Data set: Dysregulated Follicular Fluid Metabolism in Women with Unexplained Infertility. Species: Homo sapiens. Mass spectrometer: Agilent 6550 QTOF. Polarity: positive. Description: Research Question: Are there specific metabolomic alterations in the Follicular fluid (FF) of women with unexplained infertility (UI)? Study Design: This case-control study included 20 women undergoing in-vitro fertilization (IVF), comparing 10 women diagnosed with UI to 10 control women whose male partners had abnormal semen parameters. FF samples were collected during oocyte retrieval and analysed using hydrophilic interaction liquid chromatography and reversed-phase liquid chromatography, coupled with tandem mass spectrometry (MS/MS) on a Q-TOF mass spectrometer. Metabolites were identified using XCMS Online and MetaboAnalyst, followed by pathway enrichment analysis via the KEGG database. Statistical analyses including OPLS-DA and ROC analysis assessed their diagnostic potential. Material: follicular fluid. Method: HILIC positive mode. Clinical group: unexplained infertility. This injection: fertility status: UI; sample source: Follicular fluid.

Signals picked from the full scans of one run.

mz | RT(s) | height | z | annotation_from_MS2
409.2079 | 890 | 1.6e4 | 1 |
255.1352 | 890 | 1.3e4 | - |
494.2604 | 895 | 1.1e4 | - |
205.0796 | 906 | 8.7e3 | - |
222.1103 | 915 | 9.1e3 | 1 |
276.0907 | 929 | 1.3e4 | - |
217.0482 | 950 | 1.1e4 | - |
298.1470 | 955 | 9.1e3 | - |
118.0853 | 964 | 8.6e4 | - |
421.2079 | 964 | 1.0e4 | - |
297.1451 | 976 | 5.0e4 | - | C11H25N2O5S+
158.0617 | 985 | 2.4e4 | - |
175.0882 | 985 | 1.5e4 | - |
274.2717 | 990 | 1.9e4 | 1 |
609.2766 | 993 | 1.8e5 | 1 | C33H41N2O9+
323.1734 | 993 | 1.2e4 | - |
816.6352 | 998 | 6.7e4 | 1 |
772.6090 | 998 | 6.6e4 | 1 |
413.2629 | 998 | 6.3e4 | 1 |
860.6610 | 998 | 6.1e4 | 1 |
728.5831 | 998 | 5.9e4 | 1 |
684.5567 | 998 | 5.2e4 | - |
904.6869 | 998 | 5.0e4 | 1 |
640.5309 | 998 | 4.5e4 | 1 |
571.4246 | 998 | 4.1e4 | 2 |
593.4376 | 998 | 4.0e4 | 2 |
549.4115 | 998 | 3.9e4 | 2 |
948.7125 | 998 | 3.8e4 | - |
596.5050 | 998 | 3.6e4 | - |
615.4508 | 998 | 3.6e4 | 2 |
527.3986 | 998 | 3.4e4 | - |
637.4634 | 998 | 3.2e4 | 2 |
659.4768 | 998 | 2.6e4 | - |
552.4788 | 998 | 2.6e4 | - |
505.3856 | 998 | 2.6e4 | - |
992.7382 | 998 | 2.6e4 | - |
391.2806 | 998 | 2.4e4 | - |
681.4891 | 998 | 2.2e4 | - |
483.3731 | 998 | 1.8e4 | - |
508.4529 | 998 | 1.7e4 | - |
703.5023 | 998 | 1.7e4 | - |
441.2942 | 1001 | 1.5e5 | 1 |
419.3120 | 1001 | 7.1e4 | 1 |
338.3386 | 1001 | 2.4e4 | - |
116.1058 | 1001 | 2.4e4 | - |
493.3479 | 1006 | 6.7e4 | 1 |
469.3247 | 1006 | 5.4e4 | - |
488.3909 | 1006 | 3.5e4 | - |
327.2499 | 1006 | 3.0e4 | - |
447.3429 | 1006 | 2.5e4 | - |
521.3766 | 1010 | 2.1e4 | - |
516.4206 | 1010 | 1.4e4 | - |
405.2129 | 1010 | 9.8e3 | - |
537.5311 | 1018 | 7.8e4 | 1 |
663.4487 | 1018 | 4.6e4 | 1 |
559.5125 | 1018 | 3.8e4 | 1 | C34H68N2NaO2+
537.3903 | 1018 | 2.4e4 | 1 |
685.4297 | 1018 | 1.1e4 | 1 |
778.5474 | 1018 | 1.1e4 | 1 |
565.5621 | 1022 | 7.3e4 | 1 |
587.5437 | 1022 | 3.7e4 | 1 | C36H72N2NaO2+
164.9281 | 1027 | 3.3e4 | - |
647.4533 | 1027 | 1.4e4 | 1 |
593.5926 | 1031 | 1.4e4 | 1 |
240.1237 | 1031 | 1.3e4 | 1 |
320.1607 | 1035 | 1.9e4 | 1 |
257.1987 | 1035 | 1.5e4 | 1 |
217.1682 | 1039 | 3.1e5 | 1 |
279.1346 | 1039 | 4.4e4 | - |
350.1711 | 1039 | 3.3e4 | 1 |
336.1559 | 1039 | 2.4e4 | - |
265.1188 | 1039 | 1.3e4 | - |
250.9854 | 1039 | 1.2e4 | - |
364.1869 | 1039 | 1.0e4 | 1 |
334.1765 | 1044 | 1.1e4 | 1 |
275.1015 | 1047 | 2.3e4 | - |
234.0747 | 1047 | 8.9e3 | - |
455.1147 | 1052 | 2.0e4 | 1 |
898.7776 | 1056 | 5.2e4 | 1 |
896.7628 | 1056 | 2.7e4 | 1 |
872.7631 | 1056 | 2.1e4 | 1 |
820.7322 | 1056 | 1.7e4 | 1 |
808.7317 | 1056 | 1.7e4 | 1 |
794.7163 | 1056 | 1.7e4 | 1 |
903.7317 | 1056 | 1.1e4 | 1 |
768.7000 | 1056 | 1.1e4 | 1 |
782.7160 | 1056 | 1.0e4 | 1 |
114.0899 | 1061 | 1.1e5 | 1 |
874.7790 | 1061 | 5.2e4 | 1 |
900.7935 | 1061 | 4.5e4 | 1 |
848.7633 | 1061 | 3.2e4 | 1 |
822.7474 | 1061 | 2.9e4 | 1 |
796.7314 | 1061 | 1.9e4 | 1 |
836.7627 | 1061 | 1.7e4 | 1 |
810.7466 | 1061 | 1.6e4 | 1 |
834.7476 | 1061 | 1.2e4 | 1 |
881.7478 | 1061 | 1.1e4 | 1 |
879.7339 | 1061 | 9.3e3 | 1 |
361.0912 | 1061 | 9.2e3 | 1 |
876.7946 | 1065 | 6.8e4 | 1 |
850.7788 | 1065 | 4.4e4 | 1 |
902.8092 | 1065 | 4.1e4 | 1 | C57H108NO6+
663.4488 | 1065 | 3.8e4 | - | C42H64O4P+
824.7621 | 1065 | 2.1e4 | 1 |
338.3385 | 1065 | 2.0e4 | 1 |
664.4522 | 1078 | 1.6e4 | - |
177.0560 | 1082 | 2.1e4 | 1 |
137.0247 | 1082 | 1.2e4 | - |
159.0457 | 1087 | 6.3e4 | 1 |
135.0091 | 1096 | 1.7e4 | 1 |
250.9860 | 1319 | 1.2e5 | - |
294.9495 | 1319 | 1.1e5 | - |
272.9674 | 1319 | 7.1e4 | - |
310.9228 | 1319 | 3.1e4 | - |
265.0011 | 1319 | 1.5e4 | - |
223.9746 | 1319 | 9.2e3 | - |
241.1463 | 1329 | 3.9e4 | 1 |
371.1596 | 1348 | 1.5e4 | 1 |
357.1441 | 1352 | 1.9e4 | 1 |
